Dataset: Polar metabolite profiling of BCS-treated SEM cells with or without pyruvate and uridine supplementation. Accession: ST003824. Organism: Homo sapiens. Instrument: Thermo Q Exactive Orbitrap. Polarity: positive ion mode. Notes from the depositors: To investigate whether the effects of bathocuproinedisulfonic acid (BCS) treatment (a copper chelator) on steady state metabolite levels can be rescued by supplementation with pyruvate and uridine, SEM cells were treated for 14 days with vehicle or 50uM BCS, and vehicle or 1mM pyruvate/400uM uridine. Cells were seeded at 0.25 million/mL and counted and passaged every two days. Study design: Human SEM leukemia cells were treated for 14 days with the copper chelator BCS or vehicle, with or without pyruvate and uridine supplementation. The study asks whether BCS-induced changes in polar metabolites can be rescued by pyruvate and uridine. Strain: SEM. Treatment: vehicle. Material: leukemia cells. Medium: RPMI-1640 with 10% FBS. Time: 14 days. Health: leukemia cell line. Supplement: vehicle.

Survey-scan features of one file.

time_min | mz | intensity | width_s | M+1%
8.18 | 260.076 | 5.7e4 | 18 | -
8.18 | 164.994 | 5.0e4 | 6 | -
8.18 | 309.040 | 4.7e4 | 35 | -
8.18 | 121.069 | 4.6e4 | 32 | -
8.21 | 303.048 | 2.1e5 | 9 | -
8.21 | 214.070 | 1.4e5 | 13 | -
8.21 | 274.066 | 1.0e5 | 21 | -
8.21 | 326.087 | 9.9e4 | 9 | -
8.21 | 225.048 | 4.7e4 | 9 | -
8.23 | 203.102 | 2.4e5 | 13 | -
8.23 | 366.113 | 1.3e5 | 6 | -
8.23 | 192.039 | 9.9e4 | 15 | -
8.23 | 79.228 | 9.7e4 | 13 | -
8.26 | 438.098 | 5.3e5 | 9 | -
8.26 | 253.103 | 4.3e5 | 16 | -
8.26 | 233.076 | 4.3e5 | 39 | -
8.26 | 232.081 | 4.2e5 | 19 | -
8.26 | 292.114 | 3.5e5 | 7 | -
8.26 | 195.061 | 3.5e5 | 15 | -
8.26 | 230.005 | 2.8e5 | 23 | -
8.26 | 298.092 | 2.7e5 | 7 | -
8.26 | 270.147 | 2.6e5 | 13 | -
8.26 | 160.024 | 2.4e5 | 13 | -
8.26 | 180.086 | 2.3e5 | 10 | -
8.26 | 186.076 | 2.3e5 | 7 | -
8.26 | 194.117 | 2.2e5 | 200 | -
8.26 | 569.059 | 2.1e5 | 7 | -
8.26 | 291.020 | 2.0e5 | 9 | -
8.26 | 413.060 | 2.0e5 | 7 | -
8.26 | 194.102 | 2.0e5 | 36 | -
8.26 | 159.185 | 1.7e5 | 160 | -
8.26 | 250.091 | 1.6e5 | 30 | -
8.26 | 354.082 | 1.5e5 | 10 | -
8.26 | 153.090 | 1.4e5 | 30 | -
8.26 | 250.050 | 1.4e5 | 60 | -
8.26 | 215.055 | 1.3e5 | 19 | -
8.26 | 178.071 | 1.2e5 | 18 | -
8.26 | 406.129 | 1.2e5 | 20 | -
8.26 | 155.045 | 1.2e5 | 16 | -
8.26 | 138.055 | 1.1e5 | 21 | -
8.26 | 350.119 | 1.1e5 | 7 | -
8.26 | 119.034 | 1.1e5 | 15 | -
8.26 | 167.106 | 1.1e5 | 35 | -
8.26 | 167.033 | 9.9e4 | 16 | -
8.26 | 140.070 | 9.8e4 | 7 | -
8.26 | 193.047 | 9.8e4 | 12 | -
8.26 | 158.081 | 8.6e4 | 24 | -
8.26 | 276.002 | 8.5e4 | 6 | -
8.26 | 565.052 | 8.4e4 | 6 | -
8.26 | 213.094 | 8.4e4 | 15 | -
8.26 | 160.060 | 8.2e4 | 15 | -
8.26 | 227.183 | 7.6e4 | 9 | -
8.26 | 441.055 | 7.6e4 | 6 | -
8.26 | 87.091 | 7.4e4 | 41 | -
8.26 | 192.069 | 6.7e4 | 16 | -
8.28 | 305.000 | 5.0e5 | 10 | -
8.28 | 98.984 | 4.4e5 | 9 | -
8.28 | 293.037 | 4.0e5 | 12 | -
8.28 | 810.126 | 3.2e5 | 13 | 25
8.28 | 300.993 | 2.7e5 | 10 | -
8.28 | 227.102 | 2.6e5 | 15 | -
8.28 | 645.012 | 2.3e5 | 9 | -
8.28 | 641.005 | 2.2e5 | 9 | -
8.28 | 366.973 | 2.0e5 | 10 | -
8.28 | 178.034 | 1.9e5 | 16 | -
8.28 | 161.164 | 1.8e5 | 72 | -
8.28 | 262.999 | 1.8e5 | 7 | -
8.28 | 344.089 | 1.7e5 | 10 | -
8.28 | 245.112 | 1.6e5 | 15 | -
8.28 | 257.047 | 1.6e5 | 6 | -
8.28 | 229.956 | 1.3e5 | 10 | -
8.28 | 168.068 | 1.3e5 | 16 | -
8.28 | 130.061 | 1.3e5 | 15 | -
8.28 | 128.045 | 1.1e5 | 15 | -
8.28 | 79.006 | 1.1e5 | 10 | -
8.28 | 514.053 | 1.1e5 | 9 | -
8.28 | 79.450 | 1.0e5 | 12 | -
8.28 | 306.995 | 9.8e4 | 6 | -
8.28 | 362.966 | 9.2e4 | 9 | -
8.28 | 336.071 | 9.1e4 | 6 | -
8.28 | 329.046 | 9.0e4 | 16 | -
8.28 | 211.947 | 8.1e4 | 9 | -
8.28 | 270.117 | 7.6e4 | 21 | -
8.28 | 383.215 | 7.4e4 | 12 | -
8.28 | 382.077 | 7.3e4 | 19 | -
8.28 | 532.065 | 7.3e4 | 10 | -
8.28 | 283.078 | 6.9e4 | 9 | -
8.28 | 147.076 | 6.8e4 | 16 | -
8.28 | 131.045 | 5.8e4 | 10 | -
8.31 | 360.966 | 4.2e5 | 9 | -
8.31 | 202.034 | 4.2e5 | 10 | -
8.31 | 450.045 | 3.3e5 | 15 | -
8.31 | 168.076 | 2.4e5 | 10 | -
8.31 | 356.959 | 2.1e5 | 7 | -
8.31 | 322.007 | 2.0e5 | 10 | -
8.31 | 168.011 | 2.0e5 | 15 | -
8.31 | 192.041 | 1.9e5 | 12 | -
8.31 | 165.075 | 1.9e5 | 9 | -
8.31 | 289.054 | 1.6e5 | 12 | -
8.31 | 660.058 | 1.4e5 | 13 | -
8.31 | 289.030 | 1.3e5 | 15 | -
8.31 | 129.054 | 1.3e5 | 9 | -
8.31 | 192.057 | 1.2e5 | 12 | -
8.31 | 113.023 | 8.9e4 | 10 | -
8.31 | 294.081 | 8.5e4 | 19 | -
8.31 | 111.044 | 8.4e4 | 7 | -
8.31 | 147.065 | 8.2e4 | 7 | -
8.31 | 212.104 | 8.1e4 | 21 | -
8.31 | 276.070 | 7.9e4 | 19 | -
8.31 | 143.045 | 6.3e4 | 19 | -
8.31 | 664.452 | 5.9e4 | 64 | -
8.31 | 228.122 | 5.2e4 | 39 | -
8.33 | 287.042 | 5.3e5 | 13 | -
8.33 | 189.039 | 3.7e5 | 12 | -
8.33 | 181.037 | 3.2e5 | 13 | -
8.33 | 503.049 | 3.0e5 | 12 | -
8.33 | 250.987 | 2.5e5 | 64 | -
8.33 | 344.039 | 2.4e5 | 13 | -
8.33 | 389.054 | 2.4e5 | 13 | -
8.33 | 230.045 | 1.4e5 | 12 | -
8.33 | 79.007 | 1.4e5 | 6 | -
8.33 | 662.056 | 1.3e5 | 12 | -
8.33 | 553.058 | 1.3e5 | 6 | -
8.33 | 132.029 | 1.1e5 | 10 | -
8.33 | 551.061 | 9.9e4 | 10 | -
8.33 | 100.039 | 9.7e4 | 16 | -
8.33 | 607.056 | 9.1e4 | 13 | -
8.33 | 141.091 | 6.8e4 | 84 | -
8.33 | 90.018 | 5.9e4 | 7 | -
8.36 | 283.048 | 5.6e5 | 13 | -
8.36 | 391.051 | 5.5e5 | 15 | -
8.36 | 393.048 | 5.3e5 | 15 | -
8.36 | 307.064 | 4.7e5 | 13 | 19
8.36 | 130.050 | 4.7e5 | 15 | -
8.36 | 442.057 | 4.5e5 | 15 | -
8.36 | 157.013 | 4.4e5 | 12 | -
8.36 | 707.068 | 4.0e5 | 15 | -
8.36 | 176.055 | 3.7e5 | 9 | -
8.36 | 215.066 | 3.5e5 | 12 | -
8.36 | 228.071 | 3.4e5 | 7 | -
8.36 | 395.044 | 3.2e5 | 15 | -
8.36 | 215.016 | 2.8e5 | 9 | -
8.36 | 240.071 | 2.8e5 | 12 | -
8.36 | 721.048 | 2.7e5 | 10 | -
8.36 | 180.050 | 2.1e5 | 7 | -
8.36 | 164.055 | 2.1e5 | 16 | -
8.36 | 495.061 | 2.1e5 | 12 | -
8.36 | 158.044 | 1.9e5 | 7 | -
8.36 | 79.228 | 1.8e5 | 7 | -
8.36 | 219.061 | 1.7e5 | 7 | -
8.36 | 289.040 | 1.7e5 | 16 | -
8.36 | 554.051 | 1.6e5 | 12 | -
8.36 | 140.034 | 1.6e5 | 9 | -
8.36 | 605.059 | 1.6e5 | 12 | -
8.36 | 658.062 | 1.5e5 | 12 | -
8.36 | 552.058 | 1.5e5 | 13 | -
8.36 | 85.028 | 1.4e5 | 10 | -
8.36 | 295.189 | 1.4e5 | 9 | -
8.36 | 236.013 | 1.4e5 | 17 | -
8.36 | 550.060 | 1.3e5 | 6 | -
8.36 | 505.047 | 1.2e5 | 10 | -
8.36 | 175.023 | 1.1e5 | 9 | -
8.36 | 189.050 | 1.1e5 | 16 | -
8.36 | 452.042 | 1.1e5 | 12 | -
8.36 | 201.050 | 9.8e4 | 7 | -
8.36 | 244.081 | 9.6e4 | 12 | -
8.36 | 131.034 | 9.6e4 | 9 | -
8.36 | 397.041 | 9.3e4 | 13 | -
8.36 | 296.096 | 9.1e4 | 16 | -
8.36 | 126.018 | 9.1e4 | 12 | -
8.36 | 384.148 | 8.6e4 | 9 | -
8.36 | 202.071 | 8.3e4 | 7 | -
8.36 | 220.081 | 7.4e4 | 23 | -
8.36 | 79.672 | 7.4e4 | 12 | -
8.36 | 556.049 | 7.1e4 | 6 | -
8.36 | 105.074 | 6.8e4 | 58 | -
8.36 | 78.785 | 6.7e4 | 10 | -
8.36 | 181.122 | 6.1e4 | 36 | -
8.36 | 276.194 | 5.8e4 | 45 | -
8.36 | 243.048 | 5.7e4 | 9 | -
8.38 | 162.039 | 4.5e5 | 10 | -
8.38 | 173.055 | 4.3e5 | 27 | -
8.38 | 166.071 | 4.1e5 | 18 | -
8.38 | 224.076 | 4.1e5 | 12 | -
8.38 | 90.055 | 2.5e5 | 15 | -
8.38 | 245.065 | 2.5e5 | 13 | -
8.38 | 194.084 | 2.5e5 | 19 | -
8.38 | 359.011 | 2.5e5 | 7 | -
8.38 | 255.118 | 2.3e5 | 15 | -
8.38 | 314.033 | 2.1e5 | 10 | -
8.38 | 261.060 | 2.0e5 | 12 | -
8.38 | 198.097 | 1.7e5 | 4 | -
8.38 | 241.059 | 1.7e5 | 16 | -
8.38 | 118.050 | 1.7e5 | 13 | -
8.38 | 84.044 | 1.5e5 | 21 | -
8.38 | 207.060 | 1.5e5 | 15 | -
8.38 | 174.997 | 1.4e5 | 30 | -
8.38 | 305.058 | 1.4e5 | 13 | -
8.38 | 364.066 | 1.3e5 | 7 | -
8.38 | 238.092 | 1.3e5 | 13 | -
8.38 | 437.008 | 1.3e5 | 9 | -
8.38 | 118.013 | 1.3e5 | 12 | -
8.38 | 143.033 | 1.3e5 | 6 | -
8.38 | 230.989 | 1.2e5 | 7 | -
8.38 | 369.021 | 1.2e5 | 6 | -
8.38 | 285.093 | 1.2e5 | 24 | -
8.38 | 184.073 | 1.1e5 | 18 | -
8.38 | 235.091 | 1.1e5 | 15 | -
8.38 | 278.086 | 1.1e5 | 18 | -
8.38 | 268.102 | 1.0e5 | 15 | -
8.38 | 240.142 | 1.0e5 | 19 | -
8.38 | 200.037 | 9.5e4 | 19 | -
8.38 | 231.010 | 9.1e4 | 6 | -
8.38 | 172.024 | 9.0e4 | 9 | -
8.38 | 88.063 | 8.8e4 | 13 | -
8.38 | 112.039 | 8.7e4 | 22 | -
8.38 | 163.071 | 6.6e4 | 9 | -
8.38 | 217.081 | 6.4e4 | 18 | -
8.38 | 293.097 | 6.4e4 | 20 | -
8.38 | 142.049 | 5.6e4 | 7 | -
8.38 | 244.117 | 5.4e4 | 13 | -
8.38 | 344.205 | 5.1e4 | 12 | -
8.41 | 247.042 | 5.1e5 | 15 | -
8.41 | 415.027 | 3.4e5 | 8 | -
8.41 | 203.052 | 3.0e5 | 8 | -
8.41 | 246.000 | 3.0e5 | 30 | -
8.41 | 409.075 | 2.9e5 | 9 | -
8.41 | 148.096 | 2.7e5 | 12 | -
8.41 | 257.076 | 2.2e5 | 11 | -
8.41 | 134.081 | 2.0e5 | 11 | -
8.41 | 146.081 | 1.6e5 | 17 | -
8.41 | 291.068 | 1.3e5 | 12 | -
8.41 | 182.027 | 1.3e5 | 67 | -
8.41 | 301.076 | 1.2e5 | 13 | -
8.41 | 432.053 | 1.1e5 | 20 | -
8.41 | 301.051 | 1.0e5 | 22 | -
8.41 | 89.107 | 9.5e4 | 33 | -
8.41 | 303.067 | 8.5e4 | 8 | -
8.41 | 319.075 | 8.5e4 | 8 | -
8.41 | 327.077 | 7.9e4 | 51 | -
8.41 | 347.056 | 7.8e4 | 17 | -
8.41 | 362.064 | 7.4e4 | 6 | -
8.41 | 414.030 | 6.6e4 | 6 | -
8.41 | 211.096 | 6.6e4 | 73 | -
8.41 | 245.026 | 5.8e4 | 9 | -
8.43 | 258.109 | 4.2e5 | 11 | -
8.43 | 192.086 | 2.0e5 | 11 | -
8.43 | 361.206 | 6.3e4 | 8 | -
8.43 | 284.196 | 5.4e4 | 27 | -
8.43 | 160.096 | 4.9e4 | 20 | -
8.48 | 688.106 | 3.9e4 | 6 | -
8.51 | 247.092 | 3.0e5 | 6 | -
8.51 | 231.097 | 2.7e5 | 18 | -
8.51 | 247.139 | 2.4e5 | 14 | -
8.51 | 666.128 | 2.0e5 | 12 | 29
8.51 | 122.084 | 1.4e5 | 9 | -
8.51 | 322.105 | 1.3e5 | 12 | -
8.51 | 261.120 | 6.2e4 | 11 | -
8.51 | 277.102 | 5.8e4 | 11 | -
8.51 | 230.113 | 5.0e4 | 12 | -
8.51 | 581.991 | 4.4e4 | 12 | -
8.51 | 274.273 | 4.0e4 | 29 | -
8.51 | 236.112 | 3.8e4 | 14 | -
8.51 | 144.102 | 3.8e4 | 14 | -
8.53 | 314.083 | 2.9e5 | 9 | -
8.53 | 367.091 | 1.2e5 | 26 | -
8.53 | 565.996 | 4.6e4 | 9 | -
8.53 | 143.995 | 3.6e4 | 11 | -
8.56 | 141.999 | 4.2e5 | 15 | -
8.56 | 123.988 | 1.1e5 | 18 | -
8.56 | 185.963 | 1.1e5 | 14 | -
8.56 | 307.025 | 8.3e4 | 17 | -
8.56 | 563.107 | 4.2e4 | 9 | -
8.56 | 346.122 | 3.7e4 | 9 | -
8.56 | 309.039 | 3.5e4 | 20 | -
8.58 | 205.118 | 1.3e5 | 11 | -
8.58 | 219.097 | 1.2e5 | 14 | -
8.58 | 187.107 | 9.9e4 | 11 | -
8.58 | 152.128 | 4.7e4 | 27 | -
8.58 | 123.117 | 3.6e4 | 12 | -
8.61 | 135.101 | 4.3e5 | 204 | -
8.61 | 311.107 | 1.8e5 | 11 | -
8.61 | 191.102 | 1.4e5 | 9 | -
8.61 | 327.101 | 1.2e5 | 9 | -
8.61 | 255.008 | 9.2e4 | 32 | -
8.61 | 225.048 | 7.1e4 | 9 | -
8.61 | 120.060 | 5.4e4 | 6 | -
8.61 | 358.195 | 4.8e4 | 8 | -
8.61 | 328.010 | 4.4e4 | 17 | -
8.61 | 431.382 | 4.2e4 | 27 | -
8.61 | 188.128 | 3.7e4 | 17 | -
8.61 | 79.021 | 3.7e4 | 18 | -
8.61 | 179.128 | 3.4e4 | 11 | -
8.63 | 203.066 | 4.3e5 | 12 | -
8.63 | 332.093 | 2.5e5 | 11 | -
8.63 | 274.091 | 2.0e5 | 18 | -
8.63 | 124.072 | 1.5e5 | 12 | -
8.63 | 316.117 | 6.3e4 | 9 | -
8.63 | 332.112 | 5.1e4 | 8 | -
8.63 | 198.185 | 4.1e4 | 11 | -
8.63 | 206.102 | 4.0e4 | 12 | -
8.66 | 310.112 | 3.5e5 | 15 | -
8.66 | 88.112 | 2.1e5 | 14 | -
8.66 | 292.102 | 1.9e5 | 14 | -
8.66 | 581.006 | 4.9e4 | 14 | -
8.66 | 207.047 | 4.0e4 | 14 | -
8.66 | 71.085 | 3.7e4 | 18 | -
8.66 | 184.112 | 3.6e4 | 17 | -
8.68 | 132.059 | 3.1e5 | 16 | -
8.68 | 196.073 | 1.9e5 | 26 | -
8.68 | 196.063 | 1.5e5 | 11 | -
8.68 | 162.997 | 6.4e4 | 24 | -
8.68 | 328.111 | 5.6e4 | 15 | -
8.68 | 684.194 | 4.7e4 | 18 | -
8.68 | 252.996 | 4.4e4 | 26 | -
8.68 | 165.051 | 4.3e4 | 24 | -
8.71 | 165.080 | 1.2e5 | 8 | -
8.71 | 211.018 | 7.8e4 | 11 | -
8.71 | 172.169 | 5.6e4 | 23 | -
8.71 | 179.063 | 4.6e4 | 21 | -
8.71 | 129.138 | 4.2e4 | 29 | -
8.71 | 252.143 | 3.9e4 | 17 | -
8.71 | 326.252 | 3.7e4 | 17 | -
8.73 | 90.055 | 5.2e5 | 4 | -
8.73 | 343.151 | 1.7e5 | 15 | -
8.73 | 157.073 | 1.5e5 | 19 | -
8.73 | 187.070 | 1.1e5 | 10 | -
8.73 | 293.009 | 7.2e4 | 12 | -
8.73 | 293.173 | 6.1e4 | 18 | -
8.73 | 240.107 | 5.8e4 | 17 | -
8.73 | 279.092 | 5.8e4 | 29 | -
8.73 | 344.226 | 4.8e4 | 20 | -
8.73 | 323.107 | 4.2e4 | 10 | -
8.73 | 339.101 | 4.1e4 | 7 | -
8.73 | 167.081 | 4.1e4 | 13 | -
8.73 | 87.052 | 4.0e4 | 9 | -
8.73 | 180.101 | 3.9e4 | 9 | -
8.76 | 164.091 | 5.5e5 | 21 | -
8.76 | 401.211 | 9.6e4 | 18 | -
8.76 | 370.195 | 7.6e4 | 13 | -
8.76 | 582.985 | 7.2e4 | 17 | -
8.76 | 178.058 | 6.5e4 | 10 | -
8.76 | 312.113 | 6.1e4 | 26 | -
8.76 | 200.164 | 5.8e4 | 36 | -
8.76 | 611.177 | 5.4e4 | 15 | -
8.76 | 384.293 | 4.7e4 | 23 | -
8.76 | 376.074 | 4.7e4 | 6 | -
8.76 | 140.126 | 4.5e4 | 21 | -
8.76 | 262.033 | 4.0e4 | 7 | -
8.78 | 249.107 | 3.1e5 | 9 | -
8.78 | 123.040 | 1.9e5 | 30 | -
8.78 | 167.092 | 1.5e5 | 19 | -
8.78 | 358.070 | 1.5e5 | 13 | -
8.78 | 444.377 | 9.8e4 | 32 | 48
8.78 | 332.145 | 9.6e4 | 13 | -
8.78 | 461.357 | 8.0e4 | 29 | -
8.78 | 210.042 | 7.3e4 | 10 | -
8.78 | 162.112 | 6.7e4 | 29 | -
8.78 | 186.148 | 5.5e4 | 18 | -
8.78 | 317.180 | 5.4e4 | 7 | -
8.78 | 722.503 | 5.2e4 | 27 | -
8.78 | 219.133 | 5.2e4 | 6 | -
8.78 | 82.013 | 5.2e4 | 23 | -
8.78 | 97.991 | 5.1e4 | 24 | -
8.78 | 81.044 | 5.0e4 | 26 | -
8.78 | 358.366 | 4.9e4 | 21 | -
8.78 | 221.138 | 4.7e4 | 26 | -
8.78 | 178.159 | 4.4e4 | 26 | -
8.78 | 141.066 | 4.3e4 | 30 | -
8.78 | 166.094 | 4.3e4 | 7 | -
8.78 | 125.107 | 4.2e4 | 20 | -
8.78 | 178.107 | 3.8e4 | 24 | -
8.78 | 174.112 | 3.7e4 | 23 | -
8.78 | 400.241 | 3.5e4 | 23 | -
8.81 | 176.091 | 3.3e5 | 13 | -
8.81 | 371.040 | 2.3e5 | 13 | -
8.81 | 135.095 | 1.8e5 | 12 | -
8.81 | 124.999 | 1.7e5 | 9 | -
8.81 | 117.075 | 1.0e5 | 12 | -
8.81 | 366.130 | 8.8e4 | 13 | -
8.81 | 115.050 | 6.2e4 | 18 | -
8.81 | 147.091 | 5.0e4 | 26 | -
8.81 | 177.054 | 4.9e4 | 27 | -
8.81 | 126.127 | 3.6e4 | 15 | -
8.83 | 133.073 | 2.5e5 | 12 | -
8.83 | 375.196 | 1.5e5 | 12 | -
8.83 | 452.319 | 8.6e4 | 22 | -
8.83 | 114.066 | 8.0e4 | 13 | -
8.83 | 73.065 | 6.0e4 | 32 | -
8.83 | 261.241 | 5.3e4 | 24 | -
8.83 | 117.082 | 5.0e4 | 13 | -
8.83 | 157.133 | 4.3e4 | 27 | -
8.83 | 156.987 | 4.2e4 | 18 | -
8.83 | 112.075 | 3.8e4 | 26 | -
8.86 | 251.123 | 3.7e5 | 12 | -
8.86 | 427.097 | 1.5e5 | 19 | -
8.86 | 164.066 | 1.4e5 | 29 | -
8.86 | 98.984 | 1.4e5 | 10 | -
8.86 | 296.064 | 9.0e4 | 6 | -
8.86 | 612.164 | 8.6e4 | 7 | -
